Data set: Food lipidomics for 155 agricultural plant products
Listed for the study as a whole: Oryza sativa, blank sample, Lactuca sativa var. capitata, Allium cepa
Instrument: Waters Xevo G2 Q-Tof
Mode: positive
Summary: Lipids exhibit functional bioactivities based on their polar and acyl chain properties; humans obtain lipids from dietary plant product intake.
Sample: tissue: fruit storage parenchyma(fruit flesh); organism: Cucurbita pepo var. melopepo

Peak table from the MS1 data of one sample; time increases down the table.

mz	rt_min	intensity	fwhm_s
193.139	3.32	7.7e2	11
581.438	3.34	1.4e3	10
606.461	3.36	8.8e2	10
117.091	3.36	5.0e2	7
139.049	3.38	1.4e3	25
241.199	3.38	9.4e2	15
163.132	3.38	5.9e2	13
576.440	3.40	1.7e3	6
385.332	3.42	5.9e2	10
583.427	3.44	8.2e2	11
1118.660	3.46	1.2e3	11
267.159	3.46	9.6e2	7
646.500	3.46	7.2e2	14
205.082	3.46	5.1e2	20
690.505	3.49	1.2e3	28
478.372	3.49	5.9e2	15
567.416	3.52	1.8e3	12
449.344	3.52	1.1e3	10
103.113	3.52	6.1e2	23
164.961	3.52	5.5e2	16
689.482	3.52	4.9e2	11
450.353	3.54	1.2e3	9
811.489	3.54	1.1e3	9
457.268	3.54	9.2e2	11
275.167	3.54	7.6e2	13
427.366	3.58	1.4e3	14
441.298	3.58	1.1e3	18
477.361	3.58	1.1e3	11
190.966	3.58	9.2e2	13
688.498	3.58	8.0e2	8
416.375	3.60	1.8e3	12
613.425	3.60	1.2e3	6
616.479	3.60	6.8e2	13
758.553	3.60	6.7e2	14
423.334	3.60	5.9e2	11
613.488	3.64	1.4e3	6
722.564	3.64	1.2e3	8
401.357	3.64	8.5e2	8
199.170	3.64	7.8e2	7
874.787	3.64	7.8e2	15
384.345	3.64	6.5e2	10
718.543	3.64	6.3e2	17
898.587	3.67	7.5e2	4
856.493	3.67	6.3e2	4
648.527	3.67	5.6e2	6
423.316	3.67	5.1e2	9
267.146	3.69	1.3e3	23
251.191	3.69	9.6e2	7
898.774	3.69	8.6e2	8
745.500	3.69	7.4e2	5
608.466	3.70	1.1e3	6
489.393	3.70	9.0e2	7
207.158	3.70	4.8e2	28
813.515	3.71	1.9e3	7
703.539	3.71	8.4e2	7
144.978	3.71	5.9e2	6
701.535	3.72	1.9e3	8
566.407	3.72	1.0e3	5
135.104	3.72	7.1e2	6
119.085	3.72	5.4e2	7
163.132	3.72	5.2e2	22
778.554	3.72	4.6e2	9
700.518	3.73	1.3e3	6
400.342	3.73	1.2e3	9
171.150	3.73	1.2e3	46
251.183	3.73	8.9e2	4
723.513	3.73	8.9e2	14
413.365	3.73	6.1e2	14
441.305	3.73	5.8e2	2
450.346	3.73	5.7e2	8
229.198	3.73	4.8e2	10
566.425	3.74	1.1e3	7
702.528	3.74	9.1e2	3
114.092	3.74	7.9e2	10
129.099	3.74	7.9e2	4
762.521	3.74	6.9e2	3
414.287	3.74	5.6e2	3
151.096	3.74	5.2e2	12
139.050	3.75	1.3e3	23
738.480	3.75	8.1e2	6
690.522	3.76	7.8e2	23
556.476	3.76	7.2e2	5
416.375	3.81	8.1e2	10
444.412	3.81	5.3e2	5
279.161	3.84	1.5e3	36
810.572	3.84	7.7e2	18
648.517	3.84	7.1e2	14
813.478	3.84	6.2e2	10
684.529	3.87	1.4e3	12
338.335	3.87	1.3e3	16
721.557	3.87	7.9e2	10
622.492	3.90	1.5e3	8
241.197	3.90	8.7e2	15
775.589	3.90	4.6e2	16
458.428	3.93	5.5e2	8
228.196	3.96	1.8e3	31
695.544	3.96	1.4e3	12
485.427	3.96	1.3e3	10
251.186	3.96	1.3e3	15
315.253	3.96	7.1e2	12
151.099	3.96	5.7e2	11
554.518	3.96	5.5e2	14
740.539	4.00	1.8e3	11
392.276	4.00	1.5e3	16
738.545	4.00	1.3e3	16
758.559	4.00	1.2e3	10
548.447	4.00	9.1e2	9
719.557	4.00	8.7e2	14
757.577	4.04	1.8e3	8
190.961	4.04	1.3e3	13
817.512	4.04	8.7e2	9
690.490	4.07	7.5e2	10
199.174	4.07	5.5e2	10
783.538	4.08	7.4e2	6
193.144	4.08	5.3e2	7
399.341	4.10	1.5e3	8
691.515	4.10	8.8e2	3
723.474	4.10	7.4e2	9
467.342	4.10	5.9e2	4
235.180	4.10	4.7e2	13
402.387	4.11	1.2e3	2
801.553	4.11	1.2e3	4
615.496	4.11	6.3e2	4
449.340	4.11	4.6e2	16
602.473	4.12	1.6e3	5
816.504	4.12	1.2e3	5
371.322	4.12	9.4e2	3
762.556	4.12	8.8e2	4
167.032	4.12	6.4e2	5
163.130	4.12	5.2e2	22
910.641	4.13	1.5e3	2
444.399	4.13	1.3e3	6
338.344	4.13	1.1e3	29
129.104	4.13	1.1e3	39
447.344	4.13	7.1e2	15
719.541	4.13	6.3e2	27
722.555	4.13	5.7e2	7
817.546	4.13	4.5e2	6
720.547	4.14	1.4e3	14
812.590	4.14	1.1e3	5
946.650	4.14	1.1e3	3
864.572	4.14	6.7e2	2
163.136	4.14	4.6e2	6
720.530	4.15	1.8e3	11
139.050	4.15	1.1e3	19
572.458	4.15	6.1e2	6
556.512	4.24	7.0e2	8
199.171	4.24	5.8e2	23
599.468	4.28	9.8e2	6
721.553	4.28	7.5e2	15
691.497	4.28	6.6e2	13
114.089	4.28	4.6e2	11
395.368	4.31	1.6e3	11
718.542	4.31	1.6e3	11
267.145	4.31	1.4e3	27
762.577	4.31	1.4e3	10
710.473	4.31	1.3e3	21
788.578	4.31	1.1e3	12
715.528	4.31	1.0e3	12
371.314	4.31	1.0e3	14
714.489	4.31	9.2e2	10
691.517	4.31	8.8e2	16
151.096	4.31	7.8e2	19
713.502	4.31	5.0e2	14
428.394	4.34	7.7e2	6
692.531	4.34	6.6e2	16
817.523	4.34	5.5e2	6
702.518	4.34	4.7e2	10
774.611	4.36	1.2e3	14
712.495	4.40	1.2e3	21
778.560	4.40	8.2e2	17
732.565	4.40	5.0e2	18
692.515	4.43	7.1e2	25
399.334	4.43	5.6e2	13
701.554	4.47	1.7e3	12
714.519	4.47	1.1e3	24
193.142	4.47	9.0e2	16
139.056	4.47	7.0e2	20
744.568	4.47	6.8e2	9
761.581	4.50	1.6e3	13
747.595	4.50	1.3e3	12
718.531	4.50	1.1e3	10
674.551	4.50	7.2e2	8
619.499	4.53	1.7e3	11
659.545	4.53	1.4e3	10
544.497	4.53	9.7e2	7
444.412	4.57	1.6e3	13
746.601	4.57	1.1e3	13
119.090	4.57	6.5e2	31
786.608	4.57	5.6e2	13
582.498	4.57	4.5e2	9
279.162	4.58	1.2e3	14
241.202	4.58	1.2e3	33
229.201	4.58	4.7e2	8
101.060	4.58	4.7e2	12
545.459	4.59	9.9e2	7
455.406	4.59	5.8e2	5
413.258	4.59	4.6e2	3
188.957	4.60	1.5e3	5
581.502	4.60	9.9e2	9
